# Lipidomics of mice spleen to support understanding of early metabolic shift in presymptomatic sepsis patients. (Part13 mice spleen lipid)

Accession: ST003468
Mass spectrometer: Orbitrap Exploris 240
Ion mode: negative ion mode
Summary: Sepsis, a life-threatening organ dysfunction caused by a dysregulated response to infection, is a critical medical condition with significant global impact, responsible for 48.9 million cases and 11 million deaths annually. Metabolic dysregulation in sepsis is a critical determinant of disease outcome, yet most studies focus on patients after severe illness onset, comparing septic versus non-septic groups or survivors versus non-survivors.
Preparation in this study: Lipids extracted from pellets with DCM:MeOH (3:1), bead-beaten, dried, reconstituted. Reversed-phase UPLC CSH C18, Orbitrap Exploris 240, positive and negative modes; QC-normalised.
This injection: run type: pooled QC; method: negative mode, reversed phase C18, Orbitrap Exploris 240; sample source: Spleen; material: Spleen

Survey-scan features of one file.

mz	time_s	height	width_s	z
893.155	832	1.1e6	3	1
462.116	832	9.5e5	3	-
1191.098	832	7.1e5	10	-
990.646	832	6.2e5	4	1
1380.221	832	6.0e5	8	-
463.113	832	5.6e5	3	-
912.626	832	4.0e5	3	-
1379.108	832	3.9e5	8	1
953.589	832	3.0e5	3	-
445.084	832	2.9e5	5	-
1247.218	832	1.9e6	5	1
1163.218	832	1.5e6	4	1
1472.347	832	5.9e5	4	1
1280.294	832	5.7e5	4	-
1474.124	832	5.1e5	5	1
1432.116	832	5.0e5	10	-
1413.163	832	3.8e5	5	1
1268.227	833	2.4e6	9	-
818.628	833	1.0e6	4	1
896.643	833	8.7e5	4	1
1382.219	833	4.5e5	15	1
1383.872	833	3.9e5	3	1
833.674	833	3.6e5	4	-
1473.123	833	3.4e5	7	-
1263.138	834	1.7e6	11	1
1216.129	834	4.1e5	3	-
1305.209	834	4.0e5	13	-
1205.069	834	3.4e5	7	-
1301.206	834	2.8e5	13	-
1428.119	834	1.1e6	14	1
707.594	834	1.0e6	3	1
806.607	834	6.1e5	3	-
1355.190	834	5.9e5	3	1
680.575	835	2.3e6	4	1
1338.194	835	1.3e6	11	-
1336.195	835	1.1e6	5	-
440.889	835	4.2e5	6	-
1346.225	836	8.9e5	5	-
1281.292	836	8.8e5	4	1
664.589	836	8.7e5	4	-
1248.500	836	2.6e6	3	1
1011.199	836	2.6e6	11	1
1327.187	836	2.4e6	10	1
1248.118	836	2.1e6	3	-
1248.463	836	1.6e6	3	-
203.074	836	1.4e6	4	-
1262.286	836	1.3e6	3	-
1303.213	836	1.2e6	6	-
878.216	836	1.1e6	3	1
817.177	836	9.6e5	3	-
894.158	836	9.6e5	4	-
312.083	836	8.6e5	3	-
201.071	836	8.5e5	4	-
1348.227	836	8.3e5	7	-
653.088	836	8.1e5	5	-
312.332	836	8.0e5	3	-
877.211	836	6.2e5	5	-
315.058	836	6.2e5	3	-
311.832	836	5.7e5	3	-
1271.224	836	5.7e5	18	-
1101.261	837	2.6e6	4	1
299.044	837	2.0e6	3	-
1273.303	837	1.9e6	3	1
1326.190	837	1.8e6	13	-
935.112	837	1.3e6	4	1
371.066	837	5.4e5	18	-
325.184	837	5.4e5	200	-
310.931	837	5.2e5	10	-
1103.183	837	4.9e5	12	-
845.675	838	2.4e6	5	1
1208.170	839	1.1e6	6	-
671.099	839	1.0e6	5	1
1014.199	839	9.6e5	12	-
1339.190	839	8.5e5	8	-
1278.300	839	7.9e5	7	1
1347.228	839	7.2e5	7	-
1323.107	839	5.1e5	5	-
1388.167	839	5.0e5	5	-
1296.115	839	4.6e5	5	-
595.100	839	4.2e5	4	-
913.662	839	3.5e5	3	-
594.123	839	3.2e5	25	-
1055.050	839	2.8e5	6	1
1183.268	840	9.0e5	3	1
1324.106	840	7.9e5	4	1
1206.066	840	7.2e5	9	1
1194.158	840	6.8e5	3	1
1205.068	840	5.4e5	5	-
1164.223	840	5.2e5	3	-
1184.131	840	4.7e5	3	1
1202.190	840	4.2e5	3	-
1383.213	840	3.8e5	10	1
339.200	840	3.4e5	116	-
1209.059	840	3.0e5	3	-
1251.064	840	2.9e5	4	1
1180.175	841	2.0e6	14	1
1207.171	841	1.7e6	8	-
1132.134	841	4.8e5	5	1
806.605	841	4.5e5	4	1
1380.224	841	4.2e5	17	1
1193.163	841	4.1e5	3	-
1306.209	841	2.9e5	7	-
1415.157	841	8.0e5	12	-
1131.133	841	3.7e5	6	-
1037.235	842	1.3e6	5	-
1041.083	842	3.7e5	5	1
1330.037	842	3.2e5	5	-
1399.326	842	2.7e5	6	-
1234.259	843	2.4e6	4	1
1233.261	843	1.9e6	4	-
995.078	843	1.3e6	6	1
804.105	843	7.8e5	5	-
235.926	843	5.0e5	13	-
1382.215	843	4.6e5	12	-
811.126	843	3.6e5	6	1
806.104	843	3.2e5	8	1
1134.132	843	3.1e5	5	-
1154.166	843	1.5e6	3	1
1144.133	843	1.2e6	4	1
1121.230	843	1.1e6	3	1
1126.209	843	8.0e5	4	1
1125.208	843	7.1e5	3	-
1015.198	843	6.7e5	4	-
1114.228	843	5.8e5	5	-
1149.133	843	4.1e5	3	-
1302.208	843	3.6e5	7	-
637.589	843	3.2e5	5	-
856.688	843	3.0e5	3	-
297.153	844	2.8e5	12	-
1291.160	845	2.7e5	10	1
311.169	846	4.5e5	49	-
720.371	846	3.1e5	3	-
1371.152	847	1.2e6	38	-
1278.300	847	7.7e5	3	1
1277.300	847	5.7e5	3	-
595.099	847	3.6e5	3	-
1121.207	847	2.3e6	5	1
1152.191	847	2.0e6	5	-
678.604	847	7.7e5	4	1
692.620	847	4.6e5	3	1
1401.230	847	4.3e5	6	1
1097.202	848	2.8e6	7	1
1153.188	848	2.6e6	5	1
1229.205	848	1.9e6	5	1
1151.192	848	1.7e6	5	-
935.111	848	8.7e5	5	1
1181.199	848	6.8e5	5	1
1214.129	848	6.1e5	5	1
1150.144	848	6.1e5	3	-
1205.094	848	5.6e5	5	-
1185.184	848	4.8e5	5	1
1207.089	848	4.3e5	5	1
1139.241	848	4.2e5	3	1
1204.098	848	4.1e5	5	-
756.591	848	3.7e5	5	1
1225.222	848	2.8e5	5	1
1141.243	849	5.5e5	3	-
1373.169	849	4.7e5	8	-
1346.157	849	4.5e5	6	1
652.589	849	3.3e5	3	1
1375.169	849	2.8e5	6	1
389.076	849	6.9e5	6	-
997.076	849	6.4e5	4	-
910.660	849	4.8e5	3	1
1421.173	849	3.4e5	7	1
1343.160	849	3.2e5	7	1
834.641	849	3.1e5	3	-
390.076	849	3.0e5	3	-
842.672	850	2.5e6	4	1
1243.238	850	1.4e6	3	1
1319.259	850	1.1e6	3	1
1241.237	850	9.1e5	3	1
1285.195	850	5.9e5	3	1
832.645	850	4.6e5	3	-
435.082	850	3.5e5	7	-
1260.175	850	3.5e5	3	1
1283.191	850	3.0e5	3	1
521.083	851	2.3e6	5	1
611.133	851	7.4e5	3	-
1362.211	851	3.9e5	5	-
1143.208	851	7.7e5	3	1
612.133	851	4.9e5	3	-
1073.166	851	3.7e5	12	1
1101.191	852	1.7e6	8	1
1146.096	852	1.7e6	4	1
1145.095	852	1.3e6	8	-
1404.183	852	1.3e6	7	-
1402.184	852	1.2e6	7	-
1009.131	852	7.5e5	3	1
1406.188	852	5.6e5	6	-
1018.742	852	5.2e5	3	-
1014.199	852	4.2e5	8	-
1174.206	852	3.2e5	8	-
1419.244	852	3.1e5	8	-
787.074	852	2.9e5	6	-
1353.192	852	2.3e6	23	-
1414.152	852	1.8e6	10	1
1347.325	852	1.5e6	4	1
790.145	852	1.4e6	4	-
951.233	852	1.2e6	3	1
